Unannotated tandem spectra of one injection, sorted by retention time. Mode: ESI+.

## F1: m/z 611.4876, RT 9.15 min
134.9892 11
158.0110 10
162.0381 10
175.0329 13
212.1283 9
272.1607 12
301.1305 10
303.1567 14
317.1659 16
390.2319 10
562.0294 10
609.4156 14
609.7371 14
611.4826 100

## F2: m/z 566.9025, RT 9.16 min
92.8779 12
158.9635 70
213.1635 12
226.9523 100
253.1973 13
294.9298 14
351.6721 12
362.9259 27
365.1443 12
394.3119 12
532.8751 14
535.3751 12
564.8896 13
564.9370 16

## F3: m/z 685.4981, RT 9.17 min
226.9566 7
239.1246 5
265.9634 5
375.1985 8
401.2309 100
402.2352 22
403.2371 8
667.4569 5
681.5214 6
682.5439 11
683.4602 7
683.5251 7
683.9889 7
685.5001 19

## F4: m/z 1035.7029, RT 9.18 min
158.9661 45
226.9554 35
265.9633 36
294.9429 22
349.1825 20
362.9317 17
428.8603 15
523.3032 21
559.3842 18
675.4407 17
963.6218 23
964.6931 17
1033.7540 34
1035.6992 100

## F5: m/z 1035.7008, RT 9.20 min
90.9754 23
158.9622 33
226.9524 66
310.9212 24
319.1833 18
362.8647 18
362.9288 22
371.2456 21
407.2452 22
430.9083 20
1005.2144 27
1032.4611 19
1033.7493 32
1035.7080 100

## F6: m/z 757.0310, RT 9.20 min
226.9544 14
265.9650 9
471.3272 7
692.6025 8
727.5116 100
728.0143 56
728.0826 8
728.5079 11
729.0324 7
753.5880 8
754.6025 8
755.0070 7
755.5289 26
757.0345 27

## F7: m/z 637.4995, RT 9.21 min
158.9653 52
192.0842 16
226.9494 100
227.9537 19
265.9641 28
362.9282 36
605.4229 18
618.0917 16
634.4302 17
634.4658 21
634.5251 22
635.4372 32
635.4884 37
637.5040 84

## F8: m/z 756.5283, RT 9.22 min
226.9508 33
266.0081 12
352.8924 15
362.9330 14
401.9229 13
482.9726 13
727.5129 78
728.0156 18
728.0919 13
753.5535 12
753.6117 14
754.0129 14
754.0262 13
756.5324 100

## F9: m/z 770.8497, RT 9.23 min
158.9621 34
226.9522 100
227.9521 17
265.9621 22
294.9599 35
362.9248 38
385.2553 16
430.9115 51
485.2920 32
498.9017 40
583.3895 18
767.6187 18
768.6478 22
769.1554 27

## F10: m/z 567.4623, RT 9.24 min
90.9772 20
129.9916 12
156.9457 9
158.9628 18
164.9442 11
185.1318 10
190.9668 9
197.9793 11
226.9534 59
311.2122 8
351.2138 9
432.3341 8
476.8311 9
567.4612 100

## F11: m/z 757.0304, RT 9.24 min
184.8830 7
226.9493 11
265.9588 8
727.5078 21
728.0121 25
728.5087 9
729.0077 8
753.5601 12
754.0430 8
754.5056 9
754.5540 8
755.0049 8
755.5284 32
757.0313 100

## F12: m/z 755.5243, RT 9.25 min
129.9909 17
158.9640 22
226.9525 34
265.9651 18
365.1441 19
537.9457 19
713.4046 19
720.9313 18
751.8253 24
752.4915 17
752.5398 23
753.5055 18
753.5781 23
755.5197 100

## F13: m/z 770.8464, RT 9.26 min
158.9659 14
226.9516 100
265.9638 11
362.9261 37
430.9142 43
498.8941 14
566.8979 11
634.8719 10
750.1752 10
767.0211 11
767.5747 24
768.5601 12
768.5842 14
769.0078 14

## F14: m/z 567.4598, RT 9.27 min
108.1410 7
133.9839 7
158.9630 47
189.9460 8
226.9531 23
233.0308 7
282.2873 8
289.1332 8
362.9136 8
500.4014 8
514.3439 8
527.2901 8
530.6102 8
567.4598 100

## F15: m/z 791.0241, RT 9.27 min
184.0754 17
226.9533 42
265.9563 24
362.9288 19
401.9574 21
756.0128 24
756.5304 100
757.0336 76
757.5368 24
758.0314 17
770.7094 17
787.5720 34
788.5890 31
789.0774 34

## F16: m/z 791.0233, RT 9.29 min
129.9933 9
226.9526 22
243.9440 10
401.9300 12
420.8848 13
756.5272 59
757.0309 100
757.5300 25
757.6098 9
758.0232 23
787.5283 12
787.5674 10
788.5505 17
788.5916 21

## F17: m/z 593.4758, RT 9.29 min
153.0883 11
186.8860 12
212.1483 10
270.2297 13
330.8866 8
340.3576 9
354.0883 9
394.8248 9
530.0141 10
558.9077 11
574.9763 10
591.4601 14
591.4923 11
593.4782 100

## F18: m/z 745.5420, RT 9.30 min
226.9545 33
243.1712 26
265.9632 23
266.9741 22
429.2801 22
469.9270 23
709.3737 27
741.5095 35
742.0135 42
742.4893 22
743.4487 25
743.5479 100
744.0390 22
745.5459 46

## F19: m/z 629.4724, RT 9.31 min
152.9036 7
158.9632 6
160.0845 7
244.0980 8
317.1702 100
318.1745 25
319.2282 7
347.2193 11
348.2251 9
418.2531 11
531.3626 7
554.4125 8
627.5106 9
629.4757 35

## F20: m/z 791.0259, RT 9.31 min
129.9859 8
226.9502 12
265.9577 14
725.5170 7
756.4449 8
756.5265 100
757.0250 90
757.5309 37
758.0420 23
758.5419 7
787.4890 7
787.5706 10
789.5231 8
791.0197 8

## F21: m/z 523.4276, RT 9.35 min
49.0491 17
185.1259 10
216.9245 9
226.9511 13
270.3025 8
271.3136 10
377.8672 9
385.7934 8
417.4674 8
434.4316 15
503.4117 8
520.3624 8
521.3745 9
523.4299 100

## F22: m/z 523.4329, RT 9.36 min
149.1358 12
164.9258 8
191.9926 10
198.1718 8
216.9186 7
254.8669 9
270.3136 7
298.3471 8
306.0935 8
361.2441 9
384.7590 9
444.4728 7
465.2513 7
523.4332 100

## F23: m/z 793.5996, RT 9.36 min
226.9531 12
265.9665 7
376.3103 6
482.3082 6
508.3309 5
756.5269 77
756.8812 5
757.0295 100
757.5281 43
757.6227 6
758.0324 18
758.5264 7
790.5308 5
793.5950 73

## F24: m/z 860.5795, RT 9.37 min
190.0496 10
226.9542 23
265.9642 12
365.0826 11
381.9015 10
464.0169 11
577.3525 13
615.4871 12
792.5926 100
793.6008 61
794.6019 16
829.5700 11
857.5788 16
858.6177 12

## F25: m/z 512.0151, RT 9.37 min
129.9869 19
175.9598 9
196.9895 9
207.0385 9
226.9630 20
241.0909 8
243.9428 16
254.2419 9
266.9512 9
273.1441 8
473.4273 9
507.0496 12
509.3222 12
512.0188 100

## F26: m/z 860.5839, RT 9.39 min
129.9862 19
205.0948 17
226.9504 15
284.0095 14
376.3100 14
575.3765 15
757.0343 16
792.5942 100
793.5980 45
814.5656 27
830.5844 19
835.4454 15
857.6235 14
858.6230 16

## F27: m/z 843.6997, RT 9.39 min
129.9917 16
165.0511 11
226.9511 26
433.3430 100
434.3482 73
435.3443 12
448.2245 11
451.3526 17
452.3492 14
744.4386 11
756.5291 43
757.0229 20
757.5237 17
839.6001 12

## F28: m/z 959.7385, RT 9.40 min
129.9882 5
158.9629 6
226.9510 19
245.0748 6
265.9639 4
301.2152 5
362.9248 6
439.2236 4
834.4633 4
939.0153 5
955.6608 5
957.6641 5
957.7171 6
959.7358 100

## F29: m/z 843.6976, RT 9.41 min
158.9653 24
193.1351 12
197.9725 11
226.9518 39
265.9676 23
269.1858 13
301.2290 12
433.3435 100
433.4090 17
434.3460 25
435.3516 15
586.3568 20
757.0226 28
841.6028 15

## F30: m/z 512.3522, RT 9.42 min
107.9631 19
130.9901 10
158.9590 12
158.9665 9
175.9679 10
226.9411 10
227.2060 9
236.9870 9
261.1045 11
265.9593 13
294.9467 10
310.2161 10
384.9349 9
512.3493 100

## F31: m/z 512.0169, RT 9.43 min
94.9490 8
107.9732 10
129.9828 8
158.9623 26
175.0306 11
231.1125 8
254.2638 10
261.0653 9
265.9664 10
308.9909 8
345.8964 8
375.1696 9
510.5048 8
512.0169 100

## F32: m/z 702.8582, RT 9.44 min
158.9640 20
226.9511 100
294.9405 15
362.9265 55
365.1294 11
430.9174 49
498.8995 14
566.8826 16
607.5060 11
634.9018 12
654.4283 10
658.4326 10
699.5200 22
700.4882 13

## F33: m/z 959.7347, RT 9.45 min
129.9852 3
158.9659 5
217.0797 2
226.9500 10
265.9614 3
350.0325 2
431.9769 2
648.1013 2
757.5322 2
956.7152 3
957.6728 2
957.7205 2
957.7797 3
959.7388 100

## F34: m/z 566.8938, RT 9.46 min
158.9640 39
161.0192 12
175.0773 15
184.8959 12
226.9512 100
227.9619 14
251.1695 14
282.2768 22
362.9109 13
369.0025 13
403.3208 12
564.7560 17
565.0443 15
565.3896 12

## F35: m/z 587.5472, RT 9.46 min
119.0151 19
121.0738 13
175.9571 14
247.0583 13
265.9690 13
271.8968 15
316.1203 16
333.2056 35
334.1974 14
539.8089 13
551.3970 14
554.9700 14
585.4532 15
587.5403 100

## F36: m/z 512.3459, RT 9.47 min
130.9968 13
158.9845 12
167.1395 13
175.9615 12
226.9450 13
226.9643 22
313.2138 13
318.7915 13
318.9407 12
377.2295 13
455.2566 14
499.4575 16
510.3054 13
512.3467 100

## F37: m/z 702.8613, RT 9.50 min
90.9784 20
158.9627 39
179.0861 7
183.1401 8
184.8880 7
226.9528 100
227.9510 10
279.0883 8
294.9310 7
371.2408 8
403.2493 10
430.9113 10
662.1024 8
683.5008 8

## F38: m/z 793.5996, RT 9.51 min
129.9852 11
158.0233 9
158.9636 10
226.9510 14
294.9386 13
644.3865 9
679.4727 8
756.5277 70
757.0306 100
757.5317 45
758.0580 14
758.5723 9
768.5070 8
793.6013 76

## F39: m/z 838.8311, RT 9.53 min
158.9630 39
159.9714 9
226.9517 100
227.9579 13
265.9618 9
265.9947 9
294.9393 10
362.9285 36
398.9720 6
413.2366 6
430.9131 29
596.0054 6
735.4759 6
757.0182 9

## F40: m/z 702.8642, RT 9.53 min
158.9641 14
226.9518 100
265.9676 8
294.9392 8
362.9275 42
364.9341 7
365.1389 7
430.9103 22
430.9944 7
498.9067 17
566.8837 7
624.9355 6
700.4969 7
700.5377 10

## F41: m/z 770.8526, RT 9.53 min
158.9673 10
196.9895 9
226.9511 100
227.9539 17
262.2527 21
294.9390 9
295.9342 9
362.9233 69
363.9287 18
430.9109 51
486.2832 9
498.9053 19
566.8866 17
752.6034 14

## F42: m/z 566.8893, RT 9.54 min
133.0186 10
158.9615 36
226.9534 100
266.2412 10
298.9004 9
300.2805 11
310.3056 19
320.0675 12
328.3485 13
362.9317 18
365.1549 12
365.2192 11
503.3402 15
564.3594 9

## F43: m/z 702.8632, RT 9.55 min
90.9826 8
140.1122 8
158.9630 69
189.0121 7
226.9502 100
227.9598 22
228.9775 8
362.9272 14
430.9172 10
635.4964 7
654.0983 9
674.9443 7
700.4619 8
701.3419 8

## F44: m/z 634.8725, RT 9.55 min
90.9799 8
108.0167 7
128.0076 10
158.9622 59
159.9726 7
163.9467 7
226.9507 100
251.9390 7
265.9762 8
271.1530 7
277.1779 7
294.9429 11
307.1937 7
362.9211 8

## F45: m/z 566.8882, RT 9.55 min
66.0140 7
158.9649 48
159.9635 7
184.8878 8
188.9793 7
226.9508 100
227.9406 7
282.2840 12
310.3103 9
362.2235 8
362.9263 10
491.1644 7
565.0490 8
565.1319 8

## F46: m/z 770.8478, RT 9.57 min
158.9639 85
158.9948 9
226.9522 100
228.9589 10
262.2559 6
264.2597 6
294.9380 9
321.1681 6
362.9287 23
375.1091 6
430.9205 16
485.2820 7
486.2817 6
702.7605 6

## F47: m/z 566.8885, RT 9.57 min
107.9673 8
113.1077 9
158.9658 73
191.0738 13
226.9519 100
227.9471 9
282.2766 7
283.2831 10
311.2714 9
311.3170 9
362.2432 7
564.3979 8
564.5208 13
566.8855 11

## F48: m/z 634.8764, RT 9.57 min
158.9638 55
164.9145 8
198.9595 7
218.9238 8
226.9519 100
227.9600 9
232.9729 7
311.3065 8
362.9231 11
363.9320 9
381.1875 8
430.9132 12
552.3556 9
566.3412 9

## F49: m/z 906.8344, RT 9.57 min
158.9635 20
226.9519 100
294.9388 37
362.9248 53
430.9144 100
430.9715 11
498.8984 31
499.8917 13
566.8902 29
634.8724 36
673.8613 13
702.8682 14
770.8386 20
809.8683 11

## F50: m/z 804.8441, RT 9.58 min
142.0018 14
158.9627 46
226.9519 100
295.1415 14
298.9214 15
362.9228 44
430.9114 17
498.9036 18
566.9271 17
660.4565 15
770.0519 15
801.6070 27
802.0925 14
802.5861 27

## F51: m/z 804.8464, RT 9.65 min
158.9624 24
226.9530 100
227.9548 10
248.8397 8
265.9634 10
294.9315 17
362.9255 59
430.9119 43
498.8972 19
566.8868 24
634.8726 22
702.8684 13
728.8198 9
770.8572 9

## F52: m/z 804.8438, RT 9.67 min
158.9631 34
226.9533 100
245.7504 14
294.9378 28
362.9276 74
430.9172 57
430.9698 21
498.9040 29
566.8789 20
634.8645 17
634.8973 15
702.8521 16
801.0576 18
802.4539 19

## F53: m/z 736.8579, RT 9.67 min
158.9642 40
226.9515 100
291.1204 10
294.9360 12
301.2148 8
333.2487 8
362.9235 15
430.9142 42
498.9016 8
566.8865 19
605.8218 8
634.8952 8
702.8674 13
724.3607 9

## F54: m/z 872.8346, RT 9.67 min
158.9624 22
226.9510 100
227.9544 19
265.9654 15
294.8643 13
362.9249 23
393.1824 13
430.9110 37
498.8977 21
566.8860 18
568.9456 14
634.8787 24
702.8530 25
702.8653 27

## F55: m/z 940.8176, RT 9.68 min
158.9675 81
226.9514 100
227.9577 39
309.0681 41
362.9233 73
430.9050 55
469.7483 38
489.3625 41
498.8903 70
566.8818 54
702.8820 39
722.4728 41
806.4468 40
850.7736 43

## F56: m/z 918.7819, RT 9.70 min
168.9930 36
226.9490 81
250.9302 44
268.9378 35
288.9154 53
306.8900 38
320.9148 44
431.9477 53
442.8690 42
453.9564 83
565.9761 46
677.9849 100
789.9988 75
790.9963 47

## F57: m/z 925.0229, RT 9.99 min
229.9215 7
319.9358 4
321.9303 5
339.9416 3
341.9396 4
433.9447 3
565.9637 5
566.9575 4
677.9777 9
678.9716 4
789.9882 15
790.9918 4
922.0123 100
923.0109 27

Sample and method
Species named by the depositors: Homo sapiens
Acquired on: maXis
Study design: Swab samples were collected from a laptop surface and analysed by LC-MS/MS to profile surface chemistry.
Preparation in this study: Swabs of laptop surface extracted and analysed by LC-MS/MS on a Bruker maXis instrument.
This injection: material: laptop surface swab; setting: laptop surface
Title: laptop v3
Accession: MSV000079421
